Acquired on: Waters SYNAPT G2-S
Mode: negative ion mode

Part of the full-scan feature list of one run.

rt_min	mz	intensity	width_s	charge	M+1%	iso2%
7.16	501.260	5.2e2	45	-	-	-
7.16	433.236	4.5e2	20	-	-	-
7.22	353.229	1.0e3	37	-	-	-
7.22	281.619	9.2e2	32	2	25	-
7.22	195.138	5.4e2	25	-	-	-
7.22	455.258	4.3e2	45	-	-	-
7.22	479.257	3.6e2	37	-	-	-
7.22	459.254	2.8e2	28	-	-	-
7.22	213.014	2.6e2	32	-	-	-
7.30	457.236	6.5e2	20	-	-	-
7.30	293.176	5.0e2	20	-	-	-
7.30	151.923	4.9e2	48	-	-	-
7.30	431.259	4.0e2	33	-	-	-
7.30	401.176	3.4e2	33	-	-	-
7.36	347.203	1.0e3	12	-	-	-
7.36	499.281	9.4e2	45	1	42	-
7.36	183.139	7.3e2	40	-	-	-
7.36	225.067	7.2e2	28	-	-	-
7.43	467.220	7.5e2	28	-	-	-
7.43	469.236	5.6e2	25	-	-	-
7.43	609.352	5.1e2	48	-	-	-
7.43	469.274	3.9e2	20	-	-	-
7.43	433.274	3.9e2	25	-	-	-
7.43	483.255	3.8e2	32	-	-	-
7.43	267.158	3.2e2	25	-	-	-
7.43	513.298	2.9e2	23	-	-	-
7.43	355.207	1.9e2	20	-	-	-
7.49	393.185	7.2e2	28	-	-	-
7.49	489.205	6.4e2	37	-	-	-
7.49	383.201	4.3e2	69	-	-	-
7.49	242.942	3.9e2	40	-	-	-
7.49	307.150	3.8e2	28	-	-	-
7.49	291.157	3.8e2	20	-	-	-
7.49	351.176	3.0e2	48	-	-	-
7.49	310.926	2.0e2	23	-	-	-
7.49	179.054	1.5e2	41	-	-	-
7.57	209.152	8.0e2	23	-	-	-
7.57	425.195	5.9e2	28	-	-	-
7.57	359.202	4.8e2	32	-	-	-
7.57	505.329	4.7e2	12	-	-	-
7.57	457.271	4.3e2	23	-	-	-
7.57	473.264	3.3e2	40	-	-	-
7.63	361.218	6.8e2	15	-	-	-
7.63	447.251	6.6e2	65	-	-	-
7.63	277.139	5.9e2	28	-	-	-
7.63	239.083	5.5e2	36	-	-	-
7.63	384.929	4.9e2	48	-	-	-
7.63	495.285	2.9e2	28	-	-	-
7.63	584.219	1.9e2	43	-	-	-
7.69	481.272	1.0e3	20	-	-	-
7.69	373.180	6.6e2	15	-	-	-
7.69	351.158	6.4e2	45	-	-	-
7.69	409.180	5.1e2	28	-	-	-
7.69	197.153	4.4e2	23	-	-	-
7.69	397.179	4.3e2	12	-	-	-
7.69	471.105	3.8e2	28	-	-	-
7.69	264.931	2.6e2	79	-	-	-
7.77	471.288	3.2e2	41	-	-	-
7.77	319.188	2.4e2	23	-	-	-
7.77	520.900	2.1e2	28	-	-	-
7.82	246.072	8.3e2	68	-	-	-
7.82	441.244	6.9e2	16	-	-	-
7.82	183.011	4.6e2	31	-	-	-
7.82	483.287	3.7e2	48	-	-	-
7.82	361.160	3.3e2	20	-	-	-
7.82	344.861	1.8e2	25	-	-	-
7.90	725.379	4.7e2	36	-	-	-
7.90	374.898	1.9e2	36	-	-	-
7.96	461.152	3.0e2	33	-	-	-
7.96	225.559	2.8e2	40	-	-	-
8.04	485.269	4.9e2	35	-	-	-
8.04	536.871	2.2e2	44	-	-	-
8.10	279.611	7.3e2	48	2	38	-
8.10	313.233	4.8e2	20	-	-	-
8.10	307.189	3.2e2	56	-	-	-
8.10	154.946	2.9e2	28	-	-	-
8.10	353.194	2.5e2	43	-	-	-
8.10	600.217	2.2e2	48	-	-	-
8.15	289.115	6.6e2	33	2	52	-
8.23	285.203	7.6e2	31	-	-	-
8.23	295.134	4.1e2	20	-	-	-
8.23	579.323	3.6e2	20	-	-	-
8.29	266.148	5.4e2	64	-	-	-
8.29	332.917	3.2e2	56	-	-	-
8.29	290.854	2.1e2	20	-	-	-
8.29	104.929	2.0e2	36	-	-	-
8.37	311.218	7.0e2	24	-	-	-
8.37	411.229	5.6e2	16	-	-	-
8.37	520.898	2.0e2	16	-	-	-
8.43	271.061	6.9e2	36	-	-	-
8.43	114.934	5.7e2	48	-	-	-
8.43	396.882	4.7e2	48	-	-	-
8.43	157.930	4.1e2	44	-	-	-
8.50	187.941	4.3e2	92	-	-	-
8.50	279.160	2.6e2	48	-	-	-
8.50	176.859	1.7e2	20	-	-	-
8.56	192.927	4.3e2	89	-	-	-
8.56	260.913	3.6e2	89	-	-	-
8.56	195.905	2.6e2	33	-	-	-
8.56	129.936	2.5e2	48	-	-	-
8.56	180.900	2.1e2	33	-	-	-
8.56	412.853	2.0e2	64	-	-	-
8.56	344.859	2.0e2	51	-	-	-
8.56	212.000	1.8e2	145	-	-	-
8.62	118.927	7.2e2	76	-	-	-
8.62	267.140	1.5e2	72	-	-	-
8.70	102.934	3.2e2	23	-	-	-
8.70	316.867	1.8e2	79	-	-	-
8.70	421.217	1.8e2	28	-	-	-
8.70	478.836	1.7e2	40	-	-	-
8.75	240.908	3.0e2	36	-	-	-
8.75	340.853	2.3e2	40	-	-	-
8.83	309.170	5.8e2	76	-	-	-
8.83	102.949	5.6e2	76	-	-	-
8.83	150.915	4.6e2	76	-	-	-
8.83	194.923	2.5e2	101	-	-	-
8.83	489.266	2.4e2	48	-	-	-
8.83	241.179	2.3e2	40	-	-	-
8.83	250.838	1.8e2	41	-	-	-
8.83	191.917	1.5e2	25	-	-	-
8.89	309.148	4.9e2	49	-	-	-
8.89	196.920	1.4e2	44	-	-	-
8.97	353.195	3.8e2	73	-	-	-
9.03	473.274	9.2e2	45	1	39	-
9.09	264.158	9.3e2	12	-	-	-
9.09	307.155	5.5e2	12	-	-	-
9.09	174.863	3.1e2	72	-	-	-
9.16	330.895	3.3e2	96	-	-	-
9.16	312.168	3.0e2	124	-	-	-
9.16	121.029	1.9e2	44	-	-	-
9.22	146.938	6.6e2	89	-	-	-
9.22	383.215	6.2e2	16	-	-	-
9.22	231.929	3.9e2	129	-	-	-
9.30	250.839	4.1e2	25	-	-	-
9.36	257.210	7.4e2	28	-	-	-
9.36	328.899	6.5e2	92	-	-	-
9.36	269.210	5.6e2	48	-	-	-
9.36	396.885	5.4e2	96	-	-	-
9.36	177.901	3.2e2	84	-	-	-
9.44	407.180	7.6e2	72	1	32	-
9.44	183.011	5.9e2	65	-	-	-
9.44	477.189	4.9e2	45	-	-	-
9.44	146.923	3.4e2	120	-	-	-
9.44	283.224	3.3e2	48	-	-	-
9.44	272.786	3.0e2	48	-	-	-
9.44	398.880	3.0e2	56	-	-	-
9.44	384.855	1.7e2	40	-	-	-
9.50	377.267	1.0e3	65	1	29	-
9.50	187.006	7.1e2	109	-	-	-
9.50	426.827	6.6e2	93	-	-	-
9.50	256.844	6.5e2	40	-	-	-
9.50	285.241	6.1e2	37	-	-	-
9.50	630.782	3.5e2	104	-	-	-
9.50	421.219	3.4e2	28	-	-	-
9.50	400.828	2.7e2	28	-	-	-
9.50	834.747	2.6e2	45	-	-	-
9.50	279.160	2.6e2	17	-	-	-
9.50	248.885	2.2e2	45	-	-	-
9.50	113.990	2.1e2	37	-	-	-
9.56	114.934	8.0e2	109	-	-	-
9.56	394.885	8.0e2	48	-	-	-
9.56	333.131	7.2e2	32	-	-	-
9.56	294.828	6.7e2	48	-	-	-
9.56	746.771	4.6e2	61	-	-	-
9.56	442.798	3.7e2	32	-	-	-
9.56	830.642	3.4e2	28	-	-	-
9.56	614.811	3.3e2	41	-	-	-
9.56	154.946	3.1e2	60	-	-	-
9.56	180.899	2.9e2	65	-	-	-
9.56	316.775	2.9e2	45	-	-	-
9.56	452.752	2.6e2	37	-	-	-
9.56	299.915	2.5e2	15	-	-	-
9.56	311.256	2.4e2	37	-	-	-
9.56	362.812	2.2e2	81	-	-	-
9.56	412.857	2.0e2	56	-	-	-
9.56	182.896	1.6e2	41	-	-	-
9.64	199.850	5.7e2	37	-	-	-
9.64	395.234	4.9e2	25	-	-	-
9.64	646.756	3.8e2	84	-	-	-
9.64	430.799	2.4e2	76	-	-	-
9.64	195.050	2.4e2	28	-	-	-
9.69	258.913	6.6e2	69	-	-	-
9.69	433.183	5.8e2	33	-	-	-
9.69	374.806	5.6e2	43	-	-	-
9.69	239.834	5.1e2	76	-	-	-
9.69	562.797	4.4e2	80	-	-	-
9.69	374.903	4.2e2	28	-	-	-
9.69	578.769	4.1e2	37	-	-	-
9.69	348.814	3.5e2	25	-	-	-
9.69	236.839	3.3e2	35	-	-	-
9.69	296.790	2.7e2	49	-	-	-
9.69	101.924	2.5e2	32	-	-	-
9.69	196.868	2.5e2	28	-	-	-
9.69	179.054	2.1e2	48	-	-	-
9.69	636.723	2.1e2	40	-	-	-
9.77	358.841	9.5e2	76	1	18	-
9.77	814.679	5.1e2	33	-	-	-
9.77	474.828	5.0e2	37	-	-	-
9.77	264.854	4.7e2	43	-	-	-
9.77	678.698	4.3e2	28	-	-	-
9.77	558.788	4.2e2	89	-	-	-
9.77	272.881	3.7e2	61	-	-	-
9.77	546.825	3.5e2	37	-	-	-
9.77	766.756	3.0e2	65	-	-	-
9.77	134.060	3.0e2	45	-	-	-
9.77	788.673	2.9e2	28	-	-	-
9.77	432.770	2.8e2	23	-	-	-
9.77	808.815	2.7e2	65	-	-	-
9.77	332.840	2.7e2	81	-	-	-
9.77	138.910	2.2e2	48	-	-	-
9.83	494.813	6.7e2	53	-	-	-
9.83	610.802	5.1e2	68	-	-	-
9.83	798.703	5.0e2	41	-	-	-
9.83	594.743	5.0e2	25	-	-	-
9.83	662.817	4.1e2	64	-	-	-
9.83	478.838	3.5e2	76	-	-	-
9.83	832.641	2.6e2	85	-	-	-
9.83	622.830	2.4e2	33	-	-	-
9.83	796.686	2.1e2	33	-	-	-
9.83	841.757	1.8e2	33	-	-	-
9.83	418.875	1.8e2	28	-	-	-
9.83	402.901	1.5e2	33	-	-	-
9.91	135.894	5.2e2	48	-	-	-
9.91	290.855	5.0e2	88	-	-	-
9.91	142.928	4.9e2	99	-	-	-
9.91	782.728	4.8e2	25	-	-	-
9.91	365.136	4.6e2	33	-	-	-
9.91	662.728	4.2e2	40	-	-	-
9.91	442.792	3.2e2	32	-	-	-
9.91	184.915	3.0e2	97	-	-	-
9.91	458.763	2.9e2	45	-	-	-
9.91	752.716	2.4e2	28	-	-	-
9.91	790.751	2.1e2	40	-	-	-
9.91	512.784	2.0e2	48	-	-	-
9.91	768.684	1.6e2	36	-	-	-
9.97	410.854	9.2e2	52	-	-	-
9.97	568.816	6.4e2	36	-	-	-
9.97	798.697	5.7e2	60	-	-	-
9.97	394.881	5.6e2	28	-	-	-
9.97	688.813	5.5e2	25	-	-	-
9.97	510.784	5.4e2	56	-	-	-
9.97	102.933	5.4e2	23	-	-	-
9.97	714.744	4.3e2	68	-	-	-
9.97	100.925	4.1e2	76	-	-	-
9.97	442.805	3.2e2	40	-	-	-
9.97	385.930	3.0e2	25	-	-	-
9.97	416.865	2.8e2	48	-	-	-
9.97	738.734	2.4e2	48	-	-	-
9.97	772.696	2.4e2	68	-	-	-
9.97	280.826	2.3e2	28	-	-	-
9.97	537.879	2.2e2	60	-	-	-
9.97	780.720	2.2e2	32	-	-	-
9.97	313.833	2.0e2	60	-	-	-
9.97	503.226	1.6e2	33	-	-	-
10.03	432.187	7.4e2	43	-	-	-
10.03	145.923	6.9e2	99	-	-	-
10.03	238.812	4.2e2	76	-	-	-
10.03	610.711	4.1e2	32	-	-	-
10.03	578.771	4.0e2	68	-	-	-
10.03	307.819	3.8e2	68	-	-	-
10.03	730.718	3.6e2	45	-	-	-
10.03	804.639	2.5e2	48	-	-	-
10.03	656.872	2.4e2	53	-	-	-
10.11	526.758	3.7e2	73	-	-	-
10.11	364.858	3.4e2	48	-	-	-
10.11	476.827	3.0e2	81	-	-	-
10.11	383.183	2.6e2	48	-	-	-
10.11	824.700	2.4e2	43	-	-	-
10.11	720.681	2.3e2	53	-	-	-
10.11	660.716	2.2e2	56	-	-	-
10.11	374.818	2.1e2	28	-	-	-
10.11	296.885	1.9e2	48	-	-	-
10.11	146.925	1.9e2	53	-	-	-
10.16	299.145	3.8e2	101	-	-	-
10.16	244.974	3.2e2	104	-	-	-
10.16	239.066	2.3e2	56	-	-	-
10.24	442.798	4.9e2	56	-	-	-
10.24	374.814	4.8e2	45	-	-	-
10.24	202.856	3.7e2	56	-	-	-
10.24	830.651	2.6e2	36	-	-	-
10.24	736.720	2.6e2	40	-	-	-
10.30	206.897	8.3e2	80	-	-	-
10.30	328.806	5.4e2	48	-	-	-
10.30	410.856	4.5e2	77	-	-	-
10.30	184.863	4.3e2	88	-	-	-
10.30	198.863	4.1e2	72	-	-	-
10.30	730.710	3.8e2	36	-	-	-
10.30	596.825	3.3e2	36	-	-	-
10.30	516.815	3.3e2	71	-	-	-
10.30	254.808	3.2e2	60	-	-	-
10.30	606.861	2.4e2	20	-	-	-
10.30	129.929	2.3e2	36	-	-	-
10.38	312.832	7.0e2	84	-	-	-
10.38	201.858	6.6e2	76	-	-	-
10.38	308.912	4.8e2	36	-	-	-
10.38	752.708	3.2e2	36	-	-	-
10.38	642.745	2.5e2	64	-	-	-
10.38	196.022	2.2e2	33	-	-	-
10.44	280.895	4.5e2	96	-	-	-
10.44	814.664	3.5e2	36	-	-	-
10.44	728.705	2.6e2	112	-	-	-
10.44	762.666	2.5e2	20	-	-	-
10.44	834.737	2.2e2	72	-	-	-
10.44	309.172	2.0e2	44	-	-	-
10.49	212.909	8.2e2	119	-	-	-
10.49	348.879	4.6e2	68	-	-	-
10.49	296.870	4.0e2	43	-	-	-
10.49	516.799	3.7e2	81	-	-	-
10.49	782.733	3.5e2	43	-	-	-
10.49	510.872	3.5e2	64	-	-	-
10.49	668.744	3.1e2	60	-	-	-
10.49	846.699	2.9e2	31	-	-	-
10.49	654.777	2.5e2	51	-	-	-
10.57	432.840	6.3e2	61	-	-	-
10.57	170.943	5.7e2	56	-	-	-
10.57	544.816	3.3e2	63	-	-	-
10.57	236.959	2.9e2	124	-	-	-
10.57	684.730	2.5e2	84	-	-	-
10.57	594.735	2.4e2	40	-	-	-
10.57	132.900	2.2e2	101	-	-	-
10.57	841.767	1.7e2	68	-	-	-
10.57	304.826	1.7e2	41	-	-	-
10.63	588.885	6.2e2	72	-	-	-
10.63	146.922	4.3e2	81	-	-	-
10.63	746.689	3.4e2	40	-	-	-
10.63	726.708	2.8e2	56	-	-	-
10.63	360.969	2.7e2	81	-	-	-
10.63	364.866	2.7e2	48	-	-	-
10.63	764.747	2.6e2	136	-	-	-
10.63	402.903	2.6e2	51	-	-	-
10.63	350.888	1.6e2	40	-	-	-
10.71	842.763	2.9e2	28	-	-	-
10.71	830.642	2.4e2	59	-	-	-
10.71	812.672	1.9e2	16	-	-	-
10.71	458.770	1.8e2	28	-	-	-
10.77	128.928	7.0e2	169	-	-	-
10.77	730.800	2.1e2	49	-	-	-
10.77	348.815	1.5e2	25	-	-	-
10.85	840.767	5.8e2	44	-	-	-
10.85	710.731	4.1e2	119	-	-	-
10.85	195.063	2.4e2	33	-	-	-
10.85	814.770	2.4e2	31	-	-	-
10.85	176.894	1.8e2	36	-	-	-
10.85	798.787	1.3e2	40	-	-	-
10.90	542.818	6.0e2	97	-	-	-
10.90	594.830	5.1e2	101	-	-	-
10.90	365.135	2.5e2	48	-	-	-
10.90	532.777	2.2e2	51	-	-	-
10.96	178.050	9.2e2	253	1	22	-
10.96	376.897	4.5e2	20	-	-	-
10.96	594.838	3.1e2	33	-	-	-
10.96	553.851	3.0e2	145	-	-	-
10.96	364.854	2.9e2	25	-	-	-
10.96	250.144	2.6e2	28	-	-	-
11.04	280.900	4.6e2	28	-	-	-
11.04	654.772	2.9e2	36	-	-	-
11.04	752.701	2.9e2	28	-	-	-
11.04	605.860	2.1e2	53	-	-	-
11.04	494.809	1.7e2	77	-	-	-
11.04	195.904	1.6e2	23	-	-	-
11.10	736.747	3.6e2	36	-	-	-
11.10	324.888	3.3e2	81	-	-	-
11.10	233.969	2.7e2	96	-	-	-
11.10	312.168	2.6e2	33	-	-	-
11.10	172.957	2.1e2	81	-	-	-
11.10	426.823	1.9e2	48	-	-	-
11.10	714.739	1.8e2	36	-	-	-
11.18	788.748	9.8e2	116	1	21	-
11.18	560.787	3.8e2	112	-	-	-
11.18	416.863	3.6e2	36	-	-	-
11.18	574.763	3.2e2	99	-	-	-
11.18	838.675	3.1e2	76	-	-	-
11.18	774.772	2.9e2	51	-	-	-
11.18	806.727	2.8e2	31	-	-	-
11.18	146.938	2.0e2	59	-	-	-
11.18	768.689	2.0e2	40	-	-	-
11.18	506.776	1.8e2	41	-	-	-
11.23	628.774	3.8e2	53	-	-	-
11.23	250.142	3.7e2	44	-	-	-
11.23	280.894	3.3e2	99	-	-	-
11.23	407.180	3.3e2	56	-	-	-
11.23	266.931	2.4e2	96	-	-	-
11.23	689.820	2.0e2	79	-	-	-
11.23	772.693	1.2e2	36	-	-	-
11.31	500.832	1.0e3	88	-	-	-
11.31	622.834	3.0e2	72	-	-	-
11.31	754.708	2.9e2	88	-	-	-
11.31	134.061	2.8e2	205	-	-	-
11.31	350.887	2.3e2	16	-	-	-
11.31	600.753	2.2e2	96	-	-	-
11.31	814.670	2.1e2	41	-	-	-
11.31	228.882	2.1e2	51	-	-	-
11.31	165.042	2.1e2	28	-	-	-
11.31	137.892	1.9e2	68	-	-	-
11.31	590.738	1.2e2	23	-	-	-
11.37	800.703	2.5e2	53	-	-	-
11.37	782.722	2.2e2	33	-	-	-
11.37	181.976	2.1e2	36	-	-	-
11.37	444.882	1.8e2	68	-	-	-
11.37	256.899	1.5e2	28	-	-	-
